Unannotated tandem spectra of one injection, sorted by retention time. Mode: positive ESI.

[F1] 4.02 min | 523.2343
350.912 20, 463.228 78, 465.070 999, 466.033 21, 505.288 83, 506.240 136, 514.716 49, 517.450 39

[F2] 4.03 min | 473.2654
353.025 35, 360.209 37, 409.158 62, 425.365 394, 427.248 37, 437.201 33, 455.383 91, 456.355 40, 461.697 57, 467.426 999

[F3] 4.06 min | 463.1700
275.009 114, 351.040 170, 407.103 999, 463.167 399

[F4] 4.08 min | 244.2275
87.060 256, 100.095 999, 104.137 73, 144.129 69, 167.204 143, 183.976 33, 212.184 103, 216.080 49, 226.244 795, 227.175 379

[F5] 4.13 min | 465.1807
331.092 34, 377.040 22, 387.188 612, 409.099 362, 433.158 999

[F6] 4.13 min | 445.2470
223.266 37, 253.233 38, 282.076 29, 313.048 44, 385.148 68, 387.109 87, 409.106 64, 427.267 448, 428.351 999, 429.193 162

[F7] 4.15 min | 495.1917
369.140 132, 439.083 999, 439.839 37

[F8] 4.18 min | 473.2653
409.222 95, 410.148 50, 413.160 42, 415.254 35, 425.481 321, 438.220 45, 443.345 32, 455.088 143, 456.275 49, 467.399 999

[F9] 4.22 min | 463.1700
275.009 126, 351.040 210, 407.103 999, 463.166 267

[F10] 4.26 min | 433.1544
320.996 156, 347.064 39, 377.065 999, 377.797 26, 388.192 27

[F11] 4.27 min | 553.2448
465.179 46, 466.190 39, 481.015 136, 492.569 26, 493.285 37, 495.161 999, 505.739 26, 535.180 99, 544.082 73, 544.974 43

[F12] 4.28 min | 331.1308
83.105 108, 101.067 42, 175.008 699, 181.043 58, 227.071 89, 231.086 364, 275.043 999, 301.161 27, 313.181 71

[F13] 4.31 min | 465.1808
331.085 43, 377.093 24, 387.168 643, 409.117 425, 433.117 999, 433.790 23

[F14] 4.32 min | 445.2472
165.076 209, 295.999 224, 341.089 215, 371.254 259, 385.249 580, 401.259 436, 403.432 323, 413.364 271, 427.424 999, 429.186 699

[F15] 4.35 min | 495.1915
369.169 124, 439.101 999, 495.193 190

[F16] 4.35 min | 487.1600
439.999 999, 476.368 171, 478.673 170, 481.909 620

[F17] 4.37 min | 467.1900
332.127 36, 387.189 89, 388.209 638, 389.178 344, 409.137 58, 410.144 236, 411.133 119, 433.267 100, 434.193 999, 435.135 565

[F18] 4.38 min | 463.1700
275.009 91, 351.040 179, 407.103 999, 463.166 249

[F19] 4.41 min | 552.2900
465.164 999, 466.194 109, 492.322 39, 494.366 46, 498.755 24, 534.331 52, 535.358 59, 543.817 354, 544.457 82, 545.853 91

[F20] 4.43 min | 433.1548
146.987 27, 321.028 229, 347.066 62, 377.067 999, 388.185 23

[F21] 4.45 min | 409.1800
245.077 36, 331.170 626, 351.067 64, 352.082 154, 353.053 105, 377.081 999, 390.327 25, 391.261 78

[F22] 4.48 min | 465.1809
331.134 47, 377.071 25, 387.177 642, 409.103 233, 433.144 999

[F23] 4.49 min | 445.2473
139.145 571, 312.291 321, 323.287 361, 361.373 278, 401.397 299, 407.190 403, 427.310 424, 428.284 999, 429.203 962, 439.160 377

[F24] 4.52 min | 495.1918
369.198 134, 439.111 999, 440.110 21, 495.190 205

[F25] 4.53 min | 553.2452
495.206 999, 496.198 912, 545.215 101, 546.105 28, 553.252 200

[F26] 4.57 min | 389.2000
175.016 103, 176.020 65, 177.021 61, 231.080 37, 233.084 46, 276.072 49, 277.075 85, 332.135 324, 333.137 999, 389.198 114

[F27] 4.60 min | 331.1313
83.038 102, 101.051 50, 175.001 683, 180.984 75, 227.045 100, 231.021 427, 275.052 999, 313.246 26

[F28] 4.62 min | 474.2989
330.306 89, 387.174 999, 411.429 109, 415.369 85, 439.279 175, 455.349 105, 456.304 410, 457.258 759, 465.708 82, 467.843 230

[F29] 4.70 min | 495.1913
165.032 112, 181.027 82, 189.032 45, 195.042 999, 245.094 89, 313.121 123, 369.184 245, 383.066 53, 439.129 717, 495.191 328

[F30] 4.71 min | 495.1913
195.028 52, 369.145 55, 433.900 221, 435.094 22, 439.068 999, 440.058 50, 452.106 52, 453.096 46, 477.238 44, 478.202 21

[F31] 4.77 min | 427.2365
185.133 453, 269.227 333, 295.174 199, 297.267 246, 315.264 798, 334.069 666, 334.781 468, 367.278 266, 409.241 999, 410.227 597

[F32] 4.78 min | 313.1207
83.084 633, 175.007 288, 227.043 75, 239.103 35, 253.240 44, 257.012 999, 267.121 63, 281.241 76, 283.233 33, 295.172 180

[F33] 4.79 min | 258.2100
100.076 125, 101.060 54, 111.044 228, 128.071 999, 129.055 87, 146.082 140, 186.059 30

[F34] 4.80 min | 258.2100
111.055 29, 128.049 988, 129.009 95, 146.061 999, 240.191 39, 241.137 283

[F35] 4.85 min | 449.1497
147.117 45, 163.016 21, 260.993 347, 337.025 557, 354.192 49, 393.088 999, 449.150 437

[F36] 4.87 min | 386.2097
326.217 41, 330.087 66, 331.212 54, 340.924 67, 344.149 43, 350.301 62, 351.221 56, 354.282 89, 368.230 254, 369.249 999

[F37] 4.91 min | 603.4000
102.068 97, 103.039 691, 124.081 133, 131.071 112, 133.086 999, 134.090 68, 147.065 88, 177.113 377, 221.139 87, 371.163 75

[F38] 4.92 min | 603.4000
501.580 24, 510.097 644, 510.865 118, 536.888 47, 544.531 42, 545.353 999, 546.903 34, 585.372 54, 586.433 40, 594.987 132

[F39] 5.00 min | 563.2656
470.930 55, 502.658 75, 503.296 128, 505.193 83, 507.123 999, 527.254 68, 545.173 427, 546.294 60, 553.962 57, 563.263 489

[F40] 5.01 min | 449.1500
147.117 38, 260.993 295, 337.025 552, 393.088 999, 449.150 375

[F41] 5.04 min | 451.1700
165.032 145, 231.079 72, 331.132 999, 339.040 127, 369.184 85, 377.093 437, 387.195 566, 395.103 939, 433.156 525, 451.165 431

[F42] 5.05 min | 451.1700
331.149 42, 377.085 22, 387.176 558, 393.145 58, 394.250 282, 395.094 999, 433.102 469

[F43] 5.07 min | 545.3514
444.272 163, 445.159 158, 478.320 873, 485.133 251, 488.321 317, 489.099 999, 497.851 148, 527.267 156, 528.182 183, 545.354 358

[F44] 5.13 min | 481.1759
165.032 77, 181.027 60, 195.042 423, 245.095 41, 283.110 34, 313.121 107, 369.051 117, 369.184 123, 425.114 999, 481.177 345

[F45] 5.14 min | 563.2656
447.004 97, 490.373 116, 497.310 206, 503.151 388, 505.321 149, 507.206 999, 519.500 90, 545.369 406, 546.345 159, 554.303 137

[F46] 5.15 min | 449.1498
147.117 44, 163.016 21, 260.993 300, 337.025 528, 393.088 999, 449.150 384

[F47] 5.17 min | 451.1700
165.032 146, 231.079 74, 331.131 999, 339.041 131, 369.184 73, 377.093 410, 387.194 529, 395.103 919, 433.155 501, 451.165 381

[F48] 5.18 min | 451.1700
331.100 30, 387.167 431, 394.271 44, 395.077 999, 395.834 26, 433.119 389

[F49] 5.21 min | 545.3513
322.089 63, 473.099 56, 478.277 785, 479.071 77, 489.097 103, 503.314 51, 527.437 40, 528.337 79, 536.227 999, 536.910 272

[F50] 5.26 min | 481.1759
165.032 72, 181.027 101, 189.032 39, 195.042 406, 245.094 98, 313.121 95, 369.051 113, 369.183 107, 425.114 999, 481.176 328

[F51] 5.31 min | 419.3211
133.085 42, 134.091 34, 162.111 214, 163.117 439, 190.084 53, 191.090 864, 192.096 999, 209.123 632, 372.310 42, 373.317 81

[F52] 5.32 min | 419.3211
162.094 27, 163.112 58, 191.082 150, 192.075 130, 208.250 127, 209.093 999, 372.285 70, 373.285 112, 400.297 180, 401.271 295

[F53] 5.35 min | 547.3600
417.339 109, 487.223 617, 488.375 148, 489.260 182, 499.269 292, 503.209 129, 529.406 784, 530.345 999, 538.276 155, 541.148 457

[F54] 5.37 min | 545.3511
357.283 92, 444.362 163, 445.162 154, 445.897 85, 459.128 144, 460.132 84, 469.393 80, 478.418 999, 527.242 205, 536.593 151

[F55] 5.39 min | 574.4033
481.545 107, 507.467 321, 512.521 57, 514.165 69, 527.596 80, 539.220 115, 556.349 282, 557.326 408, 565.407 999, 566.378 66

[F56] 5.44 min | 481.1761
165.032 72, 181.027 55, 195.043 472, 245.095 31, 283.110 31, 313.121 111, 369.051 118, 369.184 95, 425.114 999, 481.177 278

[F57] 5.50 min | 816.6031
102.068 172, 113.060 37, 117.091 47, 124.081 123, 131.071 63, 133.086 999, 134.090 87, 146.094 64, 175.095 40, 177.113 247

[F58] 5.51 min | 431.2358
263.047 159, 319.110 756, 343.131 29, 375.173 999, 399.194 27

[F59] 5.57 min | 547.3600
446.653 163, 447.310 114, 475.379 147, 487.323 690, 488.234 125, 489.229 111, 529.359 999, 530.425 714, 538.210 639, 538.956 227

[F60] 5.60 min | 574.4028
352.055 122, 411.664 164, 481.224 270, 497.389 159, 520.541 691, 524.750 999, 556.364 587, 557.338 581, 559.347 138, 565.716 187

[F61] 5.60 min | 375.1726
263.048 486, 319.111 999, 375.174 600

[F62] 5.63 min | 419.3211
133.084 47, 162.111 233, 163.117 447, 190.084 65, 191.090 899, 192.096 999, 208.117 39, 209.123 642, 372.310 42, 373.316 74

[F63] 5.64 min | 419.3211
162.205 27, 163.116 49, 191.109 139, 192.083 129, 208.171 103, 209.111 999, 372.317 60, 373.327 96, 400.293 174, 401.306 263

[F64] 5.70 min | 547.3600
431.875 25, 475.168 86, 475.934 39, 487.294 146, 488.356 42, 489.290 24, 529.334 202, 530.366 161, 538.178 999, 538.869 207

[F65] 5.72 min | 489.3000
255.158 23, 320.111 74, 321.117 55, 371.293 24, 375.173 125, 376.177 666, 377.179 999, 432.238 89, 433.243 343, 489.305 59

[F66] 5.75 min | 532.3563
319.110 59, 375.173 999, 431.236 599, 487.299 158

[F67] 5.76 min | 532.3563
431.186 216, 487.247 999, 515.306 37

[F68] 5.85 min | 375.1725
263.048 461, 319.111 999, 375.174 593

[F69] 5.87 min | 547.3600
474.968 76, 475.775 23, 487.247 113, 488.272 22, 489.243 23, 503.102 24, 529.330 182, 530.309 143, 538.168 999, 538.848 310

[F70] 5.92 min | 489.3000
133.086 121, 210.914 84, 263.040 169, 320.111 97, 321.116 145, 375.164 136, 376.178 570, 377.179 999, 433.237 159, 446.172 87

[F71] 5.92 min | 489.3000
375.250 23, 376.183 70, 377.178 106, 431.418 46, 432.216 376, 433.199 999, 471.256 364, 472.277 621

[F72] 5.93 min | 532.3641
121.065 64, 165.092 95, 177.113 51, 209.118 44, 233.191 92, 277.217 171, 375.173 999, 403.235 60, 431.236 838, 487.299 300

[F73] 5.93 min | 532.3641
403.256 23, 431.231 237, 487.289 999, 488.047 21, 515.318 618

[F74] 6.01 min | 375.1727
263.048 471, 319.110 999, 375.174 584

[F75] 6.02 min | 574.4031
90.063 43, 102.068 217, 124.081 101, 131.071 46, 133.086 999, 134.090 89, 155.100 53, 177.112 314, 199.127 38, 375.166 61

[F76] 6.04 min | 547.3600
393.817 141, 481.081 476, 486.544 138, 487.337 999, 488.183 222, 529.330 612, 530.425 864, 538.299 608, 538.997 319, 541.177 245

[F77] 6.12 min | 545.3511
345.187 185, 361.191 213, 472.306 416, 473.187 182, 478.405 999, 489.168 668, 510.104 184, 527.354 389, 528.388 334, 539.340 287

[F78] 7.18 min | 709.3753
115.837 205, 123.038 258, 162.918 219, 168.894 187, 184.074 999, 481.106 238, 524.109 199, 549.113 228, 649.365 443, 665.654 412

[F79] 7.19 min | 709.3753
481.133 377, 633.352 268, 649.343 917, 651.321 590, 653.249 270, 665.512 508, 677.410 321, 690.650 258, 691.450 999, 692.517 852

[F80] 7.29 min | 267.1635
123.143 247, 169.062 521, 197.200 203, 207.183 177, 209.066 289, 211.263 209, 221.142 206, 225.175 274, 231.223 187, 249.255 999

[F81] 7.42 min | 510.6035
162.162 37, 163.137 125, 191.130 155, 192.109 342, 193.087 136, 209.250 65, 210.128 999, 211.110 74, 491.654 385, 493.459 62

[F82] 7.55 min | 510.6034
133.084 54, 134.091 44, 162.111 96, 163.117 481, 164.123 320, 191.090 390, 192.096 999, 193.102 357, 209.123 32, 210.129 728

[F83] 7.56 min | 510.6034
162.144 45, 163.153 126, 191.094 168, 192.108 364, 193.084 142, 209.250 69, 210.129 999, 211.099 64, 491.662 432, 493.475 37

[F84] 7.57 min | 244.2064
120.964 70, 123.034 80, 149.106 52, 186.017 79, 197.979 58, 199.177 61, 202.122 66, 226.214 999, 227.187 290, 230.165 36

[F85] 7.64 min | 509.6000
133.084 80, 162.111 284, 163.117 569, 164.123 211, 190.084 95, 191.090 822, 192.096 999, 193.102 220, 209.123 460, 210.129 474

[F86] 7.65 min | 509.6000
162.086 109, 163.074 117, 191.081 366, 192.071 420, 193.053 97, 209.085 717, 210.080 762, 327.147 85, 463.536 530, 491.555 999

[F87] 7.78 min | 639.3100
337.025 33, 338.028 32, 393.088 50, 394.091 85, 395.093 73, 526.186 155, 527.188 322, 582.249 272, 583.251 999, 639.315 148

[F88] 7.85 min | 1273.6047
102.003 23, 228.749 22, 250.020 21, 337.025 59, 393.089 108, 413.032 25, 469.103 38, 525.181 321, 581.245 999, 637.308 231

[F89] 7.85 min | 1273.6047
525.195 122, 581.243 387, 637.305 999, 637.915 24

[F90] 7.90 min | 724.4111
395.431 404, 638.414 999, 660.317 333, 665.393 447, 672.114 275, 688.270 345, 692.118 269, 695.336 426, 706.376 784, 707.579 567

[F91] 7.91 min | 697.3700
336.795 88, 346.126 76, 389.094 80, 469.097 133, 525.159 81, 581.232 182, 593.058 70, 637.307 136, 659.291 999, 660.303 102

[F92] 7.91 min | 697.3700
625.883 33, 637.284 999, 638.290 122, 641.307 20, 659.272 372, 660.306 66, 688.278 87, 688.944 56

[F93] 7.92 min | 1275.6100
525.190 102, 526.182 121, 527.313 49, 581.262 270, 582.274 366, 583.264 176, 637.349 655, 638.344 999, 639.321 620

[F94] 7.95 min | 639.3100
337.025 32, 338.028 27, 393.087 47, 394.091 85, 395.093 62, 526.184 157, 527.188 300, 582.248 225, 583.250 999, 639.314 149

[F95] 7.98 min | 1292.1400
652.432 63, 974.527 999, 1153.988 131, 1207.876 61, 1244.068 52, 1260.455 303

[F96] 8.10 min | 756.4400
133.085 56, 237.148 36, 246.237 42, 369.182 149, 469.095 68, 525.159 50, 557.206 89, 613.271 459, 669.334 999, 756.440 135

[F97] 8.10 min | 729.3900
369.184 402, 370.187 405, 557.209 185, 558.210 242, 613.272 333, 614.274 999, 615.277 558, 669.334 154, 670.336 965, 671.339 623

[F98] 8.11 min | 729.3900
669.362 156, 670.320 999, 671.303 201

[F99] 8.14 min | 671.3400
181.027 275, 313.121 280, 369.184 709, 370.187 999, 371.190 356, 558.212 589, 559.214 369, 614.274 978, 615.277 850, 671.340 455

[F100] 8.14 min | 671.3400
369.180 40, 370.186 57, 558.240 53, 559.196 31, 613.573 186, 614.352 999, 615.199 459

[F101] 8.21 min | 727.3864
126.929 49, 293.882 50, 369.184 401, 469.390 67, 470.113 50, 473.090 52, 557.207 130, 613.272 679, 669.333 999, 713.011 50

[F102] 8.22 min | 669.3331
181.027 171, 245.095 75, 283.110 120, 313.121 296, 369.184 999, 383.199 40, 501.147 39, 557.208 549, 613.271 968, 669.334 424

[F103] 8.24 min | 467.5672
120.081 360, 121.087 535, 167.093 999, 168.097 26

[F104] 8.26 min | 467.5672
120.070 174, 121.077 216, 167.072 999, 168.053 39, 448.703 48, 449.539 330

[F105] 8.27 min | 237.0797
104.144 130, 135.071 41, 149.101 50, 152.191 26, 179.123 196, 191.237 72, 195.169 40, 209.086 35, 219.183 999, 219.858 27

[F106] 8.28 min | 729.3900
599.432 24, 652.948 25, 669.301 200, 670.343 919, 671.337 999, 685.406 33, 693.456 39, 710.787 30, 711.597 99, 712.636 40

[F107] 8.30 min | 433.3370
133.109 60, 162.111 190, 163.117 643, 191.112 79, 204.100 60, 205.106 999, 206.112 975, 223.139 604, 372.310 58, 373.316 218

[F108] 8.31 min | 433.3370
205.132 131, 206.129 112, 222.196 29, 223.151 999, 372.334 46, 373.316 150, 400.330 210, 401.308 605, 414.392 110, 415.371 182

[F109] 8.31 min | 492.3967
433.203 717, 434.415 536, 447.423 665, 456.206 308, 457.308 356, 473.515 552, 474.400 724, 475.329 999, 483.227 339, 483.974 455

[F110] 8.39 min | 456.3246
146.093 17, 188.070 6, 371.165 20, 456.325 999

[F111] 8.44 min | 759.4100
241.063 76, 245.094 110, 301.157 39, 371.199 57, 401.210 999, 701.359 366

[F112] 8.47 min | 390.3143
319.376 27, 336.330 999, 337.280 23, 354.305 460, 372.279 347, 373.167 24

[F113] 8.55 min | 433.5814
114.067 43, 133.084 999, 133.108 460, 284.268 21

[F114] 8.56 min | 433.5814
114.065 26, 133.057 999, 134.005 30, 283.225 23, 284.322 49, 319.397 25, 386.706 51, 415.497 873, 416.254 35

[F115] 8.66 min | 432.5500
91.064 26, 114.068 48, 132.075 43, 133.072 999, 283.278 364, 414.496 142, 415.273 89

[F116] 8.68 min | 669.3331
181.027 184, 245.095 80, 283.110 123, 313.121 316, 369.184 999, 383.200 35, 501.146 41, 557.208 560, 613.271 946, 669.334 417

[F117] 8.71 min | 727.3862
569.440 48, 663.305 50, 664.467 58, 667.468 182, 669.282 999, 671.267 132, 691.330 68, 695.465 90, 709.452 260, 710.527 91

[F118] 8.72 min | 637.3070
337.025 70, 393.088 157, 469.119 49, 525.181 395, 581.244 999, 637.307 131

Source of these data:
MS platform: LTQ Velos ETD
Study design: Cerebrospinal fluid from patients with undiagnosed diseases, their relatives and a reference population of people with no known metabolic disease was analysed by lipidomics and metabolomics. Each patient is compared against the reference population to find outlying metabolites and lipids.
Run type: pooled QC
Method: LC-MS/MS lipidomics, positive mode
Title: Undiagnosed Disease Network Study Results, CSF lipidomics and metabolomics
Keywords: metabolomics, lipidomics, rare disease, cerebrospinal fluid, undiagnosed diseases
